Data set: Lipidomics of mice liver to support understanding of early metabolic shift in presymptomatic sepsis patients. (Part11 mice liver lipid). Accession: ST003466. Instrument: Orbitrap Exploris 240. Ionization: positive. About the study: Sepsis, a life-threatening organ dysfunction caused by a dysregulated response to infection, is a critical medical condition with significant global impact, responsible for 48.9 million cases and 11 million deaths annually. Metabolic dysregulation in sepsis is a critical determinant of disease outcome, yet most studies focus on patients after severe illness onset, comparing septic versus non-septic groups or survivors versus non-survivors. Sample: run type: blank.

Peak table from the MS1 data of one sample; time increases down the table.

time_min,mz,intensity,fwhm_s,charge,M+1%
16.36,615.488,8.5e4,293,-,-
16.36,584.437,8.5e4,15,-,-
16.36,763.065,8.2e4,5,-,-
16.36,609.881,7.9e4,11,-,-
16.36,477.301,7.7e4,15,-,-
16.36,427.267,7.2e4,26,-,-
16.37,512.416,2.3e5,458,-,-
16.37,720.873,2.2e5,7,-,-
16.37,774.565,2.2e5,5,-,-
16.37,701.527,2.2e5,9,-,-
16.37,470.369,2.0e5,18,-,-
16.37,817.609,2.0e5,4,-,-
16.37,533.280,1.7e5,327,-,-
16.37,558.422,1.7e5,100,1,42
16.37,892.712,1.6e5,3,-,-
16.37,565.354,1.6e5,9,-,-
16.37,584.473,1.6e5,293,-,-
16.37,811.103,1.6e5,7,-,-
16.37,760.228,1.5e5,7,-,-
16.37,396.332,1.5e5,452,-,-
16.37,728.534,1.4e5,4,-,-
16.37,527.435,1.3e5,30,-,-
16.37,897.665,1.2e5,7,2,118
16.37,789.576,1.2e5,9,-,-
16.37,894.998,1.2e5,8,-,-
16.37,644.494,1.2e5,7,-,-
16.37,817.943,1.2e5,13,-,-
16.37,564.359,1.1e5,9,-,-
16.37,719.534,1.1e5,9,-,-
16.37,578.437,1.1e5,6,-,-
16.37,776.472,1.0e5,9,-,-
16.37,628.195,9.7e4,60,-,-
16.37,706.522,9.5e4,3,-,-
16.37,604.456,9.5e4,16,-,-
16.37,675.508,9.3e4,5,-,-
16.37,776.573,8.8e4,32,-,-
16.37,406.389,8.3e4,6,-,-
16.37,844.618,8.2e4,7,-,-
16.37,596.223,8.1e4,44,-,-
16.37,615.455,8.0e4,8,-,-
16.37,560.872,7.2e4,39,-,-
16.37,327.008,6.1e4,54,-,-
16.37,741.548,5.9e4,5,-,-
16.38,838.785,2.2e5,8,-,-
16.38,572.437,1.8e5,458,-,-
16.38,602.448,1.6e5,7,-,-
16.38,681.845,1.5e5,9,-,-
16.38,777.574,1.5e5,4,-,-
16.38,869.146,1.4e5,12,-,-
16.38,739.887,1.3e5,12,-,-
16.38,798.594,1.2e5,12,-,-
16.38,305.912,1.2e5,24,-,-
16.38,927.188,1.2e5,6,-,-
16.38,587.367,1.1e5,12,-,-
16.38,933.695,1.0e5,8,-,-
16.38,280.890,1.0e5,29,-,-
16.38,856.637,9.3e4,45,-,-
16.38,820.602,8.6e4,9,-,-
16.38,701.860,8.5e4,23,-,-
16.38,726.532,8.3e4,11,-,-
16.38,610.184,7.6e4,279,-,-
16.38,636.981,7.2e4,20,-,-
16.39,824.768,1.9e5,6,-,-
16.39,694.520,1.8e5,16,-,-
16.39,758.667,1.5e5,8,-,-
16.39,879.819,1.4e5,5,-,-
16.39,779.575,1.3e5,4,-,-
16.39,762.562,1.2e5,9,-,-
16.39,955.704,1.1e5,9,-,-
16.39,922.843,1.0e5,4,-,-
16.39,380.337,9.7e4,9,-,-
16.40,817.668,1.8e5,7,-,-
16.40,272.944,1.3e5,255,-,-
16.40,724.536,1.0e5,22,-,-
16.40,663.167,9.4e4,3,-,-
16.40,623.804,7.0e4,35,3,143
16.40,463.130,6.6e4,31,-,-
16.40,469.296,5.7e4,5,-,-
16.41,822.754,2.9e5,7,1,68
16.41,827.710,1.6e5,9,-,-
16.41,843.683,1.1e5,4,-,-
16.41,890.815,1.0e5,7,-,-
16.41,585.109,6.9e4,5,-,-
16.42,904.832,2.1e5,5,1,51
16.42,869.698,1.5e5,6,1,61
16.44,895.715,3.0e5,5,1,57
16.44,854.731,1.6e5,9,-,-
16.44,916.832,1.5e5,5,1,65
16.44,942.848,1.3e5,4,1,50
16.44,928.833,9.5e4,5,-,-
16.45,905.757,3.0e5,5,1,61
16.45,921.730,2.3e5,6,1,61
16.45,956.864,2.1e5,5,1,78
16.45,778.583,9.8e4,26,-,-
16.45,628.464,7.2e4,16,-,-
16.46,753.556,6.1e4,3,-,-
16.46,760.550,5.7e4,8,-,-
16.47,1174.830,8.1e4,3,2,167
16.47,754.551,5.9e4,16,-,-
16.48,788.578,7.5e4,5,-,-
16.48,670.242,6.1e4,7,-,-
16.48,1043.770,6.1e4,18,-,-
16.48,784.575,5.6e4,10,-,-
16.49,578.437,6.8e4,22,-,-
16.49,777.236,6.0e4,5,-,-
16.50,764.786,6.8e4,5,-,-
16.51,831.684,1.6e5,9,1,64
16.51,914.678,6.6e4,11,-,-
16.51,469.393,6.3e4,9,-,-
16.52,815.710,3.2e5,8,1,61
16.52,210.110,6.0e4,14,-,-
16.52,855.971,6.0e4,14,-,-
16.53,866.818,2.7e5,9,1,67
16.53,841.726,1.1e5,7,1,60
16.54,837.774,1.4e5,7,-,-
16.54,238.099,6.6e4,90,-,-
16.54,741.545,6.5e4,4,-,-
16.54,427.267,5.4e4,23,-,-
16.54,933.695,5.3e4,9,-,-
16.56,1212.341,1.4e5,4,2,150
16.56,862.785,9.0e4,10,1,66
16.56,892.831,8.2e4,9,1,70
16.56,691.505,6.4e4,3,-,-
16.56,956.708,5.7e4,12,-,-
16.57,1013.750,6.2e4,16,-,-
16.57,937.571,5.8e4,16,-,-
16.58,867.741,7.3e4,6,-,-
16.58,927.688,6.1e4,6,-,-
16.58,857.700,5.8e4,7,-,-
16.59,954.833,7.5e4,8,1,64
16.59,779.579,6.4e4,11,-,-
16.59,894.663,5.7e4,3,-,-
16.59,959.789,5.4e4,3,-,-
16.60,985.728,6.8e4,15,-,-
16.60,672.527,6.0e4,16,-,-
16.60,731.036,5.5e4,9,-,-
16.60,809.595,5.3e4,7,-,-
16.61,801.587,7.3e4,9,-,-
16.61,788.577,6.2e4,5,-,-
16.61,697.512,5.7e4,5,-,-
16.62,726.534,6.5e4,9,-,-
16.64,818.593,9.0e4,7,-,-
16.64,759.673,7.0e4,19,-,-
16.64,710.521,7.0e4,10,-,-
16.64,749.549,6.8e4,14,-,-
16.65,1248.850,8.1e4,3,2,148
16.65,808.593,5.7e4,5,-,-
16.65,261.131,5.5e4,22,-,-
16.66,1250.847,1.4e5,3,2,83
16.66,701.408,9.5e4,26,-,-
16.68,840.624,7.2e4,14,-,-
16.68,587.868,6.2e4,9,-,-
16.68,898.667,5.7e4,25,-,-
16.68,656.493,5.6e4,7,-,-
16.69,845.699,3.1e5,5,1,59
16.69,906.847,2.8e5,5,1,60
16.69,855.741,2.7e5,5,1,61
16.69,852.798,2.6e5,4,1,54
16.69,866.818,2.6e5,5,1,55
16.69,897.730,2.5e5,5,1,57
16.69,871.714,1.8e5,5,1,49
16.69,944.863,9.9e4,4,1,81
16.69,753.561,9.7e4,57,-,-
16.69,835.617,6.6e4,17,-,-
16.69,914.348,5.6e4,9,-,-
16.70,958.880,3.0e5,5,1,67
16.70,923.746,2.1e5,5,1,59
16.70,918.849,1.5e5,5,1,66
16.70,892.831,1.3e5,5,1,57
16.70,817.276,9.9e4,15,-,-
16.70,930.847,9.7e4,5,1,75
16.70,812.596,8.5e4,8,-,-
16.70,780.571,7.9e4,9,-,-
16.70,933.693,7.3e4,28,-,-
16.70,554.427,6.0e4,64,-,-
16.71,643.151,1.1e5,9,-,-
16.71,757.556,7.2e4,10,-,-
16.71,895.334,6.5e4,7,-,-
16.71,700.520,5.6e4,7,-,-
16.72,718.532,5.4e4,5,-,-
16.73,743.546,7.7e4,23,-,-
16.73,551.346,6.2e4,5,-,-
16.74,811.604,8.4e4,60,-,-
16.75,1286.356,1.0e5,3,2,108
16.75,847.617,7.3e4,8,-,-
16.75,796.583,6.6e4,20,-,-
16.75,1288.860,6.5e4,3,-,-
16.75,965.715,6.2e4,17,-,-
16.76,439.382,6.9e4,65,-,-
16.77,777.073,6.6e4,4,-,-
16.77,914.678,5.3e4,4,-,-
16.79,843.741,2.2e5,8,-,-
16.79,387.215,5.7e4,24,-,-
16.80,1042.770,6.9e4,29,-,-
16.81,760.547,7.2e4,4,-,-
16.82,859.715,9.4e4,7,1,62
16.82,691.506,6.3e4,13,-,-
16.82,769.566,6.2e4,5,-,-
16.83,844.743,1.1e5,7,-,-
16.83,701.860,8.0e4,87,-,-
